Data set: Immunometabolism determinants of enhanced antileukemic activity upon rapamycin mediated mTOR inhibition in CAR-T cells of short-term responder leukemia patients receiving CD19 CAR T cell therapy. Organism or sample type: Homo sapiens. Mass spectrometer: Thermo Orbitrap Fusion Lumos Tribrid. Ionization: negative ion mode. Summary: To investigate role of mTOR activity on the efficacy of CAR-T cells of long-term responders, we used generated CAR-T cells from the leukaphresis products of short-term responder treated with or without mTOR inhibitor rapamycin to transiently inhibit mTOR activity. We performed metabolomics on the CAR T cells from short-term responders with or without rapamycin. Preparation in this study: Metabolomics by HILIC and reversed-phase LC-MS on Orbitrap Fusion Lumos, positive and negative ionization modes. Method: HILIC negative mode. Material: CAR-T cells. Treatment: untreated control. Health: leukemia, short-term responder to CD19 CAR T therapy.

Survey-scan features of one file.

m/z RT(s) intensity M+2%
390.9649 864 1.1e5 -
101.0244 864 2.2e5 -
242.9664 864 9.9e4 -
96.9762 865 1.1e5 -
101.0244 867 2.3e5 -
96.9762 869 1.3e5 -
72.9931 870 1.2e5 -
132.8679 871 2.3e5 -
101.0244 874 2.2e5 -
124.0404 874 4.9e4 -
215.9600 875 3.6e5 -
132.8679 875 2.4e5 -
87.0088 875 2.0e5 -
202.9874 875 5.1e4 -
113.0244 877 5.9e4 -
133.0143 877 2.6e5 -
101.0244 877 2.3e5 -
103.0401 877 1.1e5 -
132.8679 878 2.4e5 -
170.8333 878 1.1e5 -
185.1184 878 6.4e4 -
168.8362 878 6.0e4 -
172.8305 878 5.2e4 -
96.9762 880 1.4e5 -
243.9312 880 5.0e4 -
133.0142 881 2.4e5 -
94.9806 881 1.4e5 -
162.8391 882 4.7e4 -
96.9761 883 1.3e5 -
99.0088 883 4.6e4 -
223.0200 883 6.9e4 -
101.0244 884 2.4e5 -
297.1531 884 6.9e4 -
245.9438 884 5.7e4 -
94.9806 885 1.4e5 -
269.2122 885 5.1e4 -
314.9787 885 1.2e5 -
339.2001 885 9.0e4 -
133.0142 886 2.3e5 -
127.0013 886 1.3e5 -
122.0329 887 5.2e4 -
132.8678 887 2.4e5 -
101.0244 887 2.3e5 -
130.9573 888 5.7e4 -
133.0142 890 2.3e5 -
276.9405 890 1.3e5 -
113.9890 890 6.5e4 -
90.0278 890 5.3e4 -
101.0244 891 2.3e5 -
96.9762 891 1.4e5 -
143.0714 891 1.3e5 -
286.8984 891 5.6e4 -
325.1845 891 1.9e5 7
374.9922 891 7.9e4 -
311.1688 892 1.8e5 -
309.1710 892 4.8e4 -
135.0452 892 4.6e4 -
381.0094 892 5.4e4 -
132.8678 893 2.7e5 -
134.8653 893 2.2e5 -
138.0197 893 1.5e5 -
101.0244 894 2.3e5 -
142.0203 894 1.4e5 -
159.0663 894 4.9e4 -
210.9313 895 1.5e5 -
122.0248 895 7.7e4 -
245.9837 895 4.9e4 -
305.0231 895 4.5e4 -
127.0013 897 1.2e5 -
236.1054 897 5.9e4 -
94.9806 897 1.4e5 -
293.1760 898 2.9e5 -
299.0062 898 2.1e5 -
171.1027 898 1.5e5 -
131.0350 898 1.0e5 -
117.0557 898 7.0e4 -
243.0096 898 6.4e4 -
374.9167 898 6.0e4 -
235.9536 898 5.8e4 -
286.9120 898 5.4e4 -
255.2330 898 4.4e5 -
208.9346 898 2.9e5 -
232.9248 898 2.8e5 -
121.0295 898 2.8e5 -
132.8679 898 2.7e5 -
129.0557 898 2.4e5 -
96.9762 898 1.4e5 -
157.0870 898 1.2e5 -
174.9540 898 1.1e5 -
98.9719 898 8.9e4 -
239.0597 898 8.1e4 -
223.0283 898 7.5e4 -
165.0408 898 7.0e4 -
234.9209 898 6.1e4 -
221.1547 898 5.8e4 -
352.9280 898 5.4e4 -
358.9439 898 4.8e4 -
292.9459 898 4.7e4 -
233.9243 898 4.4e4 -
75.0087 899 4.8e5 -
199.1340 899 4.5e4 -
115.0401 899 3.7e5 -
101.0244 899 2.6e5 -
87.0088 900 2.3e5 -
127.0149 901 4.7e4 -
117.0194 902 3.3e5 -
116.0353 902 1.5e5 -
132.0303 902 7.6e4 -
88.0040 903 9.6e4 -
90.0197 903 9.1e4 -
85.0044 906 4.7e5 -
72.9931 906 3.0e5 -
114.0197 906 2.1e5 -
208.9842 906 5.6e4 -
115.0149 906 4.2e4 -
84.0091 907 3.1e5 -
102.0197 907 2.1e5 -
100.0040 907 1.2e5 -
112.0041 907 6.6e4 -
129.0306 907 5.4e4 -
100.9993 907 4.7e4 -
124.0153 907 4.3e4 -
143.0462 907 4.4e4 -
243.0062 912 5.2e4 -
91.0302 914 5.4e5 -
136.0516 914 2.5e5 -
278.9873 915 5.0e4 -
194.9465 915 1.7e5 -
176.9359 915 9.8e4 -
411.0073 915 9.5e4 -
314.9055 915 5.6e4 -
90.0098 917 4.8e5 -
96.0091 917 2.9e5 6
123.0200 917 1.7e5 -
138.0308 917 1.7e5 -
155.0462 917 1.3e5 -
150.0309 917 1.1e5 -
141.0305 917 9.3e4 -
135.0200 917 8.7e4 -
80.0016 917 8.2e4 -
167.0461 917 6.4e4 -
137.0468 917 5.7e4 -
100.9993 917 5.6e4 -
168.0415 917 5.0e4 -
177.0417 917 4.6e4 -
96.0204 917 4.5e4 -
134.0360 917 5.7e5 3
124.0516 917 5.2e5 4
99.0200 917 4.6e5 -
108.0203 917 4.6e5 30
130.0410 917 4.6e5 -
105.0459 917 4.5e5 84
110.0359 917 4.5e5 -
125.0356 917 4.3e5 -
107.0363 917 4.1e5 7
121.0407 917 4.1e5 11
132.0567 917 4.0e5 -
145.0519 917 3.9e5 11
86.0247 917 3.8e5 -
93.0094 917 3.6e5 -
111.0200 917 3.6e5 -
120.0567 917 3.5e5 -
118.0411 917 3.3e5 -
113.0356 917 3.3e5 -
123.0564 917 3.1e5 9
137.0356 917 3.1e5 -
163.0625 917 2.9e5 10
139.0513 917 2.8e5 -
116.0254 917 2.6e5 -
150.0672 917 2.5e5 -
152.0465 917 2.3e5 -
140.0465 917 2.3e5 -
131.0362 917 2.2e5 -
119.0251 917 2.2e5 -
164.0465 917 2.1e5 -
120.0203 917 2.1e5 -
175.0625 917 2.0e5 -
162.0673 917 2.0e5 12
127.0513 917 2.0e5 -
74.0247 917 1.9e5 -
104.0255 917 1.9e5 -
166.0621 917 1.9e5 -
115.0513 917 1.8e5 -
138.0672 917 1.8e5 -
160.0516 917 1.8e5 -
98.0359 917 1.7e5 -
89.0145 917 1.7e5 -
178.0622 917 1.7e5 -
133.0519 917 1.7e5 -
157.0519 917 1.6e5 -
169.0618 917 1.6e5 -
149.0468 917 1.6e5 -
112.0404 917 1.6e5 -
133.0407 917 1.6e5 -
121.0519 917 1.6e5 -
81.0458 917 1.5e5 -
146.0360 917 1.4e5 -
151.0513 917 1.4e5 -
187.0625 917 1.4e5 -
171.0674 917 1.4e5 -
